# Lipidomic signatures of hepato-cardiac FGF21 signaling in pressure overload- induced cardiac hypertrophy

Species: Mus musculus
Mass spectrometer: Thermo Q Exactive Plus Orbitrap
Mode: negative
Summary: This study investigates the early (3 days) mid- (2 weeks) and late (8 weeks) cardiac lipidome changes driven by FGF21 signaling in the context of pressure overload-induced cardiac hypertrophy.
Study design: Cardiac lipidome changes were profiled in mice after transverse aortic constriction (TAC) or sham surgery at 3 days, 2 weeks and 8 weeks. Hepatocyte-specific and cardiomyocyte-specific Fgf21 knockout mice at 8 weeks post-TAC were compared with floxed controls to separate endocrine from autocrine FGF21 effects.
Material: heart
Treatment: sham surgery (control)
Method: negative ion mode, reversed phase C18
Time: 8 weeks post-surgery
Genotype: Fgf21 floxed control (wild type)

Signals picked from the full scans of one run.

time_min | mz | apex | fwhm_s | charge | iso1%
15.75 | 597.0189 | 6.3e4 | 4 | - | -
15.77 | 230.9878 | 6.2e4 | 10 | - | -
15.77 | 265.1197 | 6.0e4 | 9 | - | -
15.79 | 235.9306 | 6.1e4 | 10 | - | -
15.81 | 158.8919 | 2.6e5 | 6 | - | -
15.81 | 230.9879 | 6.1e4 | 8 | - | -
15.85 | 579.0281 | 8.7e4 | 81 | - | -
15.85 | 582.5306 | 6.9e4 | 42 | - | -
15.85 | 1027.8680 | 6.8e4 | 17 | 1 | 70
15.87 | 237.1243 | 6.5e4 | 67 | - | -
15.88 | 275.1406 | 8.8e4 | 40 | - | -
15.88 | 191.8575 | 6.1e4 | 17 | - | -
15.89 | 435.0277 | 6.9e4 | 102 | - | -
15.92 | 467.0341 | 6.0e4 | 70 | - | -
15.93 | 158.8919 | 2.7e5 | 16 | - | -
15.93 | 284.9971 | 6.6e4 | 40 | - | -
15.94 | 447.0278 | 9.9e4 | 68 | - | -
15.94 | 230.9882 | 6.9e4 | 5 | - | -
15.94 | 485.0248 | 6.8e4 | 155 | - | -
15.94 | 581.0444 | 6.4e4 | 25 | - | -
15.94 | 238.9322 | 6.4e4 | 21 | - | -
15.94 | 205.0086 | 6.2e4 | 4 | - | -
15.94 | 541.0510 | 6.2e4 | 17 | - | -
15.94 | 483.0459 | 6.1e4 | 19 | - | -
15.95 | 531.0274 | 6.4e4 | 32 | - | -
15.98 | 246.9998 | 1.1e5 | 113 | - | -
15.98 | 201.8472 | 6.7e4 | 18 | - | -
15.98 | 152.8854 | 6.7e4 | 12 | - | -
15.98 | 165.0658 | 6.5e4 | 74 | - | -
15.98 | 597.0560 | 6.4e4 | 45 | - | -
15.99 | 176.8584 | 4.1e5 | 21 | - | -
15.99 | 206.8501 | 4.1e5 | 20 | - | -
15.99 | 201.8791 | 3.3e5 | 17 | - | -
15.99 | 211.8494 | 3.0e5 | 16 | - | -
15.99 | 214.8509 | 2.7e5 | 25 | - | -
15.99 | 209.8799 | 2.6e5 | 10 | - | -
15.99 | 336.8564 | 2.2e5 | 63 | - | -
15.99 | 214.8458 | 2.2e5 | 69 | - | -
15.99 | 184.8577 | 1.9e5 | 6 | - | -
15.99 | 172.8292 | 1.8e5 | 19 | - | -
15.99 | 212.8451 | 1.7e5 | 14 | - | -
15.99 | 211.8463 | 1.6e5 | 13 | - | -
15.99 | 153.8674 | 1.6e5 | 7 | - | -
15.99 | 333.8567 | 1.4e5 | 53 | - | -
15.99 | 249.8919 | 1.3e5 | 17 | - | -
15.99 | 216.8480 | 1.1e5 | 16 | - | -
15.99 | 258.9009 | 1.0e5 | 11 | - | -
15.99 | 220.8725 | 9.6e4 | 9 | - | -
15.99 | 236.8686 | 9.6e4 | 13 | - | -
15.99 | 174.8278 | 8.0e4 | 7 | - | -
15.99 | 194.8526 | 7.8e4 | 28 | - | -
15.99 | 197.9056 | 7.7e4 | 48 | - | -
15.99 | 167.8333 | 7.5e4 | 19 | - | -
15.99 | 629.0255 | 6.6e4 | 203 | - | -
15.99 | 417.0176 | 6.6e4 | 36 | - | -
15.99 | 209.0035 | 6.5e4 | 56 | - | -
15.99 | 385.0116 | 6.1e4 | 53 | - | -
16.01 | 205.8771 | 4.1e5 | 14 | - | -
16.01 | 195.8544 | 4.0e5 | 10 | - | -
16.01 | 246.8237 | 3.9e5 | 81 | - | -
16.01 | 161.9125 | 3.6e5 | 9 | - | -
16.01 | 204.8782 | 3.4e5 | 21 | - | -
16.01 | 163.8392 | 3.2e5 | 9 | - | -
16.01 | 179.8561 | 3.1e5 | 18 | - | -
16.01 | 165.8362 | 2.9e5 | 9 | - | -
16.01 | 173.8813 | 2.8e5 | 9 | - | -
16.01 | 199.8503 | 2.5e5 | 27 | - | -
16.01 | 206.8784 | 2.3e5 | 14 | - | -
16.01 | 218.8752 | 1.8e5 | 9 | - | -
16.01 | 242.8234 | 1.7e5 | 54 | - | -
16.01 | 239.8683 | 1.7e5 | 10 | - | -
16.01 | 334.8557 | 1.5e5 | 46 | - | -
16.01 | 330.8576 | 1.3e5 | 14 | - | -
16.01 | 189.8605 | 1.3e5 | 12 | - | -
16.01 | 234.8197 | 1.3e5 | 7 | - | -
16.01 | 213.8464 | 1.0e5 | 20 | - | -
16.01 | 185.9103 | 9.0e4 | 7 | - | -
16.01 | 247.8989 | 8.6e4 | 39 | - | -
16.01 | 212.9102 | 8.6e4 | 6 | - | -
16.01 | 509.0445 | 7.4e4 | 27 | - | -
16.01 | 225.9262 | 7.3e4 | 10 | - | -
16.01 | 603.0481 | 6.6e4 | 19 | - | -
16.01 | 331.0229 | 6.4e4 | 14 | - | -
16.04 | 222.8737 | 9.1e4 | 14 | - | -
16.05 | 381.0200 | 6.6e4 | 46 | - | -
16.05 | 252.9905 | 6.1e4 | 50 | - | -
16.07 | 976.8357 | 1.4e5 | 3 | 1 | 70
16.07 | 221.0927 | 7.2e4 | 66 | - | -
16.08 | 261.1247 | 7.6e4 | 53 | - | -
16.09 | 207.1132 | 8.4e4 | 59 | - | -
16.09 | 205.0975 | 8.0e4 | 76 | - | -
16.10 | 173.1002 | 1.0e5 | 53 | - | -
16.10 | 557.0257 | 6.0e4 | 21 | - | -
16.11 | 353.2164 | 6.8e4 | 104 | - | -
16.12 | 293.1798 | 1.5e5 | 86 | - | -
16.12 | 305.0232 | 9.2e4 | 155 | - | -
16.12 | 397.2274 | 6.0e4 | 16 | - | -
16.13 | 238.9322 | 7.3e4 | 11 | - | -
16.13 | 421.0123 | 7.0e4 | 47 | - | -
16.15 | 159.9777 | 6.1e4 | 12 | - | -
16.20 | 176.0706 | 1.5e5 | 70 | - | -
16.20 | 215.0820 | 7.7e4 | 41 | - | -
16.20 | 173.0710 | 6.3e4 | 35 | - | -
16.21 | 221.1290 | 2.8e5 | 77 | - | -
16.21 | 220.1086 | 9.8e4 | 30 | - | -
16.21 | 511.0402 | 7.3e4 | 78 | - | -
16.21 | 701.5853 | 6.5e4 | 12 | - | -
16.21 | 193.0974 | 6.2e4 | 68 | - | -
16.24 | 990.8515 | 7.4e4 | 3 | - | -
16.25 | 235.9306 | 6.5e4 | 14 | - | -
16.29 | 158.8919 | 2.8e5 | 9 | - | -
16.30 | 223.1084 | 7.4e4 | 107 | - | -
16.30 | 332.9985 | 7.2e4 | 73 | - | -
16.30 | 169.0071 | 6.2e4 | 13 | - | -
16.30 | 230.9877 | 6.0e4 | 8 | - | -
16.31 | 156.0654 | 1.6e5 | 61 | - | -
16.31 | 218.1293 | 1.5e5 | 102 | - | -
16.31 | 483.0458 | 7.1e4 | 53 | - | -
16.31 | 245.0042 | 7.1e4 | 50 | - | -
16.31 | 481.0299 | 6.3e4 | 6 | - | -
16.31 | 194.0814 | 6.2e4 | 56 | - | -
16.31 | 565.0126 | 6.1e4 | 28 | - | -
16.33 | 170.8322 | 4.0e5 | 6 | - | -
16.33 | 186.1126 | 3.7e5 | 100 | - | -
16.33 | 180.8551 | 2.9e5 | 14 | - | -
16.33 | 168.8351 | 2.7e5 | 9 | - | -
16.33 | 163.8392 | 2.4e5 | 6 | - | -
16.33 | 165.8362 | 2.4e5 | 6 | - | -
16.33 | 203.8774 | 2.0e5 | 6 | - | -
16.33 | 172.8309 | 1.1e5 | 9 | - | -
16.33 | 155.8644 | 1.0e5 | 9 | - | -
16.33 | 222.8294 | 1.0e5 | 11 | - | -
16.33 | 191.8576 | 9.9e4 | 4 | - | -
16.33 | 224.8265 | 9.9e4 | 15 | - | -
16.33 | 455.0145 | 8.7e4 | 288 | - | -
16.33 | 167.8333 | 8.3e4 | 5 | - | -
16.33 | 247.8989 | 8.3e4 | 6 | - | -
16.33 | 332.8560 | 8.0e4 | 6 | - | -
16.33 | 228.1350 | 7.8e4 | 57 | - | -
16.33 | 236.8686 | 7.4e4 | 36 | - | -
16.33 | 367.0206 | 7.0e4 | 15 | - | -
16.33 | 549.0377 | 6.5e4 | 24 | - | -
16.33 | 679.0600 | 6.3e4 | 7 | - | -
16.34 | 208.8485 | 2.4e5 | 13 | - | -
16.34 | 181.8562 | 1.7e5 | 10 | - | -
16.34 | 214.0980 | 1.0e5 | 73 | - | -
16.34 | 225.9262 | 8.0e4 | 14 | - | -
16.34 | 194.8526 | 7.4e4 | 11 | - | -
16.34 | 399.0106 | 6.7e4 | 110 | - | -
16.34 | 193.8147 | 6.6e4 | 16 | - | -
16.34 | 525.0562 | 6.5e4 | 19 | - | -
16.34 | 507.0285 | 6.0e4 | 6 | - | -
16.36 | 268.9858 | 7.0e4 | 186 | - | -
16.37 | 166.0498 | 7.5e4 | 81 | - | -
16.37 | 527.0352 | 6.6e4 | 6 | - | -
16.41 | 265.1559 | 6.9e4 | 59 | - | -
16.41 | 249.1244 | 6.5e4 | 91 | - | -
16.42 | 599.0351 | 6.3e4 | 10 | - | -
16.43 | 293.1798 | 1.7e5 | 10 | - | -
16.43 | 1027.8680 | 9.6e4 | 14 | 1 | 68
16.45 | 725.6425 | 2.2e5 | 6 | 1 | 54
16.45 | 279.1717 | 2.0e5 | 76 | - | -
16.45 | 609.5583 | 2.0e5 | 9 | 1 | 42
16.45 | 159.0552 | 1.8e5 | 52 | - | -
16.45 | 581.5270 | 1.8e5 | 10 | 1 | 43
16.45 | 253.1194 | 1.8e5 | 70 | - | -
16.45 | 709.6480 | 9.2e4 | 6 | - | -
16.45 | 701.5852 | 8.0e4 | 10 | - | -
16.45 | 189.0661 | 7.2e4 | 34 | - | -
16.45 | 379.2696 | 6.4e4 | 18 | - | -
16.45 | 173.0710 | 6.1e4 | 13 | - | -
16.46 | 236.9300 | 1.7e5 | 98 | - | -
16.46 | 234.9293 | 1.2e5 | 17 | - | -
16.46 | 176.8866 | 1.1e5 | 91 | - | -
16.47 | 159.9776 | 6.0e4 | 37 | - | -
16.49 | 200.9393 | 2.8e5 | 91 | - | -
16.49 | 163.8865 | 1.7e5 | 16 | - | -
16.49 | 627.0296 | 6.1e4 | 24 | - | -
16.50 | 172.8887 | 8.3e4 | 67 | - | -
16.51 | 158.8919 | 3.2e5 | 20 | - | -
16.51 | 186.8871 | 2.1e5 | 18 | - | -
16.51 | 363.0095 | 7.6e4 | 27 | - | -
16.51 | 177.8879 | 6.1e4 | 15 | - | -
16.52 | 349.0137 | 7.5e4 | 20 | - | -
16.52 | 267.0064 | 7.0e4 | 62 | - | -
16.52 | 230.9866 | 6.4e4 | 20 | - | -
16.54 | 203.9402 | 2.9e5 | 118 | - | -
16.54 | 643.0413 | 6.7e4 | 172 | - | -
16.54 | 252.9906 | 6.5e4 | 9 | - | -
16.55 | 180.8894 | 6.6e4 | 15 | - | -
16.56 | 571.0416 | 6.0e4 | 39 | - | -
16.58 | 206.9417 | 2.8e5 | 116 | - | -
16.58 | 233.9304 | 1.3e5 | 77 | - | -
16.58 | 279.0065 | 7.4e4 | 62 | - | -
16.58 | 559.0220 | 6.6e4 | 22 | - | -
16.58 | 162.8873 | 6.5e4 | 16 | - | -
16.59 | 843.5938 | 6.5e4 | 11 | - | -
16.60 | 743.6366 | 7.3e4 | 9 | - | -
16.60 | 281.0056 | 6.7e4 | 19 | - | -
16.60 | 395.0154 | 6.2e4 | 40 | - | -
